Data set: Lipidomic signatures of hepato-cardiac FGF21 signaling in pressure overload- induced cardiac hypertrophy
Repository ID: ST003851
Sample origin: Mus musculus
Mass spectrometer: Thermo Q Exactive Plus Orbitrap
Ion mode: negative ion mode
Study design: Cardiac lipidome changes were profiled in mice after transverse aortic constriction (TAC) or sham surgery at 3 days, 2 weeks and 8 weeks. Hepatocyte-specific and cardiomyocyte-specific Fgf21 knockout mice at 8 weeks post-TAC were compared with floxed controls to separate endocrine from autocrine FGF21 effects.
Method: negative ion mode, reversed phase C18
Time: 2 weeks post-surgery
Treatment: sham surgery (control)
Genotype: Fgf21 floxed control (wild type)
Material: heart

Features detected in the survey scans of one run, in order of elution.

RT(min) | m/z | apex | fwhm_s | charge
13.02 | 611.034 | 8.2e4 | 109 | -
13.02 | 601.031 | 7.3e4 | 161 | -
13.02 | 489.018 | 6.9e4 | 7 | -
13.02 | 249.016 | 6.9e4 | 96 | -
13.02 | 527.015 | 6.6e4 | 130 | -
13.02 | 495.009 | 6.4e4 | 11 | -
13.03 | 325.185 | 2.2e5 | 34 | 1
13.03 | 806.572 | 2.1e5 | 7 | 1
13.03 | 276.992 | 8.7e4 | 102 | -
13.03 | 297.163 | 8.7e4 | 43 | -
13.03 | 230.988 | 8.3e4 | 17 | -
13.03 | 248.999 | 7.3e4 | 141 | -
13.03 | 505.012 | 7.3e4 | 117 | -
13.03 | 629.025 | 7.1e4 | 169 | -
13.03 | 545.043 | 6.9e4 | 17 | -
13.03 | 481.030 | 6.9e4 | 80 | -
13.04 | 662.574 | 2.3e5 | 6 | 1
13.04 | 247.000 | 1.3e5 | 145 | -
13.04 | 405.017 | 1.2e5 | 134 | -
13.04 | 883.456 | 1.1e5 | 6 | -
13.04 | 497.025 | 9.3e4 | 87 | -
13.04 | 220.984 | 7.6e4 | 161 | -
13.04 | 1042.415 | 7.6e4 | 6 | -
13.04 | 891.633 | 6.8e4 | 8 | -
13.04 | 449.024 | 6.8e4 | 110 | -
13.04 | 399.027 | 6.6e4 | 38 | -
13.04 | 782.572 | 6.6e4 | 5 | -
13.04 | 477.038 | 6.5e4 | 22 | -
13.05 | 892.487 | 3.0e5 | 6 | -
13.05 | 1490.118 | 2.5e5 | 4 | 1
13.05 | 812.544 | 2.0e5 | 7 | 1
13.05 | 218.988 | 1.5e5 | 209 | -
13.05 | 369.000 | 9.0e4 | 145 | -
13.05 | 353.005 | 8.2e4 | 146 | -
13.05 | 435.028 | 7.8e4 | 28 | -
13.05 | 477.018 | 7.7e4 | 36 | -
13.05 | 421.012 | 7.0e4 | 161 | -
13.07 | 761.580 | 3.0e5 | 4 | -
13.07 | 884.640 | 2.9e5 | 12 | 1
13.07 | 866.593 | 1.3e5 | 10 | -
13.07 | 268.986 | 8.9e4 | 137 | -
13.07 | 1233.736 | 8.1e4 | 20 | 1
13.07 | 445.032 | 7.0e4 | 59 | -
13.07 | 788.546 | 6.6e4 | 25 | -
13.07 | 513.019 | 6.6e4 | 66 | -
13.07 | 619.022 | 6.6e4 | 128 | -
13.07 | 555.029 | 6.5e4 | 21 | -
13.08 | 339.201 | 1.5e5 | 32 | -
13.08 | 890.630 | 1.3e5 | 7 | -
13.08 | 698.551 | 1.1e5 | 5 | -
13.08 | 760.566 | 8.7e4 | 4 | -
13.08 | 547.058 | 7.2e4 | 99 | -
13.08 | 633.037 | 7.2e4 | 79 | -
13.09 | 932.615 | 3.9e5 | 3 | 1
13.09 | 473.283 | 1.9e5 | 21 | 1
13.09 | 816.577 | 1.0e5 | 18 | -
13.09 | 533.043 | 8.4e4 | 174 | -
13.09 | 279.007 | 6.7e4 | 158 | -
13.10 | 1381.858 | 2.8e5 | 4 | 1
13.10 | 869.649 | 2.3e5 | 4 | 1
13.10 | 854.593 | 1.4e5 | 22 | -
13.10 | 835.630 | 1.3e5 | 3 | -
13.10 | 791.544 | 1.3e5 | 21 | -
13.10 | 868.609 | 9.7e4 | 12 | 1
13.10 | 775.549 | 8.0e4 | 34 | -
13.12 | 850.561 | 1.4e5 | 25 | -
13.12 | 940.620 | 1.4e5 | 4 | -
13.12 | 920.643 | 1.3e5 | 5 | 1
13.12 | 842.629 | 1.3e5 | 5 | -
13.12 | 787.595 | 1.1e5 | 4 | -
13.13 | 1355.843 | 2.6e5 | 4 | 1
13.13 | 790.577 | 2.2e5 | 5 | 1
13.13 | 842.593 | 1.2e5 | 19 | 1
13.13 | 222.999 | 1.1e5 | 162 | -
13.13 | 677.546 | 1.0e5 | 8 | -
13.13 | 245.004 | 8.3e4 | 17 | -
13.13 | 467.034 | 7.0e4 | 65 | -
13.13 | 927.507 | 6.4e4 | 4 | -
13.15 | 826.643 | 3.1e5 | 4 | 1
13.15 | 966.575 | 2.5e5 | 6 | 1
13.15 | 931.623 | 2.4e5 | 6 | 1
13.15 | 965.576 | 1.5e5 | 5 | -
13.15 | 834.636 | 1.5e5 | 5 | -
13.15 | 757.628 | 1.3e5 | 2 | -
13.15 | 756.577 | 1.1e5 | 3 | -
13.16 | 705.580 | 2.3e5 | 3 | -
13.16 | 807.617 | 1.4e5 | 5 | 1
13.16 | 757.615 | 1.2e5 | 6 | -
13.16 | 766.540 | 1.1e5 | 20 | -
13.17 | 878.593 | 2.2e5 | 25 | 1
13.17 | 774.546 | 1.7e5 | 18 | -
13.17 | 919.501 | 9.2e4 | 7 | -
13.17 | 230.988 | 8.0e4 | 6 | -
13.18 | 754.577 | 3.8e5 | 6 | 1
13.18 | 804.595 | 2.7e5 | 6 | 1
13.18 | 790.598 | 2.6e5 | 7 | 1
13.18 | 790.541 | 2.1e5 | 25 | -
13.18 | 750.546 | 9.1e4 | 11 | 1
13.18 | 855.596 | 8.0e4 | 24 | -
13.20 | 830.636 | 3.1e5 | 4 | -
